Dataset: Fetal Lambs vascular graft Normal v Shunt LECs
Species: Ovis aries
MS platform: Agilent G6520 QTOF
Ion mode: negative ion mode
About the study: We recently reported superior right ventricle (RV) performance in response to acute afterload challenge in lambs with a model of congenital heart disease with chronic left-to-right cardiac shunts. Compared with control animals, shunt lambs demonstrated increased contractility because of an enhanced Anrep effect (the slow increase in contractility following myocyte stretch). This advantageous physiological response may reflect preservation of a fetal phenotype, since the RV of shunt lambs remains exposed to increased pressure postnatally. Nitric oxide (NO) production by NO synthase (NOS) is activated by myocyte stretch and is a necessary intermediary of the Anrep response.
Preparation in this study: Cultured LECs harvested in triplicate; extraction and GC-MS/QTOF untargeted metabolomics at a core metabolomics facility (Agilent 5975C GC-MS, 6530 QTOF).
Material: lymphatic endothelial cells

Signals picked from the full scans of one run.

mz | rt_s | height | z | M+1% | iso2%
1120.186 | 556 | 2.2e3 | - | - | -
591.567 | 557 | 2.2e3 | - | - | -
652.521 | 557 | 1.8e3 | 1 | 57 | -
1089.540 | 557 | 1.5e3 | - | - | -
1084.224 | 558 | 5.0e3 | - | - | -
944.311 | 558 | 2.3e3 | - | - | -
788.441 | 558 | 2.1e3 | - | - | -
305.217 | 558 | 1.9e3 | - | - | -
799.417 | 558 | 1.7e3 | - | - | -
1085.546 | 558 | 1.6e3 | - | - | -
969.816 | 558 | 1.5e3 | 1 | 81 | -
740.457 | 559 | 5.1e3 | 1 | 19 | -
679.504 | 559 | 4.9e3 | - | - | -
880.366 | 559 | 4.2e3 | - | - | -
707.486 | 559 | 2.8e3 | - | - | -
568.578 | 559 | 2.0e3 | - | - | -
1066.895 | 559 | 2.0e3 | - | - | -
1104.874 | 559 | 1.5e3 | - | - | -
1116.192 | 560 | 5.2e3 | - | - | -
822.406 | 560 | 4.7e3 | - | - | -
1114.204 | 560 | 3.6e3 | - | - | -
614.555 | 560 | 3.0e3 | - | - | -
651.523 | 560 | 3.0e3 | - | - | -
857.975 | 560 | 2.8e3 | - | - | -
1054.238 | 560 | 2.1e3 | - | - | -
450.664 | 560 | 2.0e3 | - | - | -
964.318 | 560 | 1.9e3 | - | - | -
937.326 | 560 | 1.9e3 | - | - | -
1069.556 | 560 | 1.5e3 | - | - | -
913.336 | 561 | 5.0e3 | - | - | -
647.530 | 561 | 5.0e3 | - | - | -
735.467 | 561 | 4.8e3 | - | - | -
1092.202 | 561 | 3.0e3 | - | - | -
858.372 | 561 | 2.9e3 | - | - | -
802.410 | 561 | 2.7e3 | - | - | -
590.568 | 561 | 2.4e3 | - | - | -
733.474 | 561 | 2.3e3 | - | - | -
762.448 | 561 | 2.0e3 | - | - | -
1108.197 | 561 | 1.7e3 | - | - | -
705.495 | 561 | 1.7e3 | - | - | -
196.875 | 561 | 1.5e3 | - | - | -
1179.145 | 561 | 1.4e3 | - | - | -
1184.150 | 561 | 1.4e3 | - | - | -
388.712 | 562 | 5.2e3 | - | - | -
1056.239 | 562 | 4.2e3 | - | - | -
769.438 | 562 | 2.3e3 | - | - | -
1083.231 | 562 | 1.6e3 | - | - | -
1048.239 | 562 | 1.5e3 | - | - | -
1057.238 | 563 | 5.0e3 | 1 | 104 | 92
1090.206 | 563 | 4.8e3 | - | - | -
1001.274 | 563 | 4.8e3 | - | - | -
619.548 | 563 | 4.3e3 | - | - | -
1085.221 | 563 | 4.3e3 | - | - | -
916.331 | 563 | 3.3e3 | - | - | -
1055.239 | 563 | 3.1e3 | - | - | -
996.280 | 563 | 2.7e3 | - | - | -
1106.197 | 563 | 2.2e3 | - | - | -
1066.224 | 563 | 1.9e3 | - | - | -
319.231 | 563 | 1.4e3 | - | - | -
1141.179 | 563 | 1.4e3 | - | - | -
1029.253 | 564 | 5.2e3 | - | - | -
682.499 | 564 | 4.6e3 | - | - | -
791.458 | 564 | 4.4e3 | - | - | -
1118.188 | 564 | 4.2e3 | - | - | -
827.398 | 564 | 2.9e3 | - | - | -
938.326 | 564 | 2.6e3 | - | - | -
976.286 | 564 | 2.2e3 | - | - | -
968.817 | 564 | 1.8e3 | - | - | -
878.366 | 564 | 1.3e3 | - | - | -
732.471 | 565 | 4.3e3 | - | - | -
997.285 | 565 | 3.9e3 | - | - | -
1114.193 | 565 | 3.9e3 | - | - | -
1142.179 | 565 | 3.7e3 | - | - | -
909.348 | 565 | 3.6e3 | - | - | -
1174.155 | 565 | 3.1e3 | - | - | -
1176.153 | 565 | 2.9e3 | 1 | 81 | 64
848.390 | 565 | 2.1e3 | - | - | -
626.536 | 565 | 1.7e3 | - | - | -
967.818 | 565 | 1.7e3 | - | - | -
1082.235 | 565 | 1.6e3 | - | - | -
248.838 | 565 | 1.5e3 | - | - | -
941.319 | 566 | 4.9e3 | - | - | -
939.323 | 566 | 3.8e3 | - | - | -
1061.231 | 566 | 2.9e3 | - | - | -
1113.198 | 566 | 2.5e3 | - | - | -
1108.861 | 566 | 1.4e3 | - | - | -
855.377 | 567 | 4.9e3 | - | - | -
1126.187 | 567 | 2.1e3 | - | - | -
1086.879 | 567 | 2.1e3 | - | - | -
390.711 | 567 | 1.8e3 | - | - | -
906.348 | 567 | 1.3e3 | - | - | -
764.445 | 568 | 5.2e3 | - | - | -
646.532 | 568 | 3.0e3 | - | - | -
1149.164 | 568 | 3.0e3 | - | - | -
879.366 | 568 | 2.5e3 | - | - | -
684.496 | 568 | 1.8e3 | - | - | -
1105.541 | 568 | 1.7e3 | - | - | -
945.314 | 568 | 1.6e3 | - | - | -
1124.185 | 568 | 1.5e3 | - | - | -
1147.496 | 568 | 1.4e3 | - | - | -
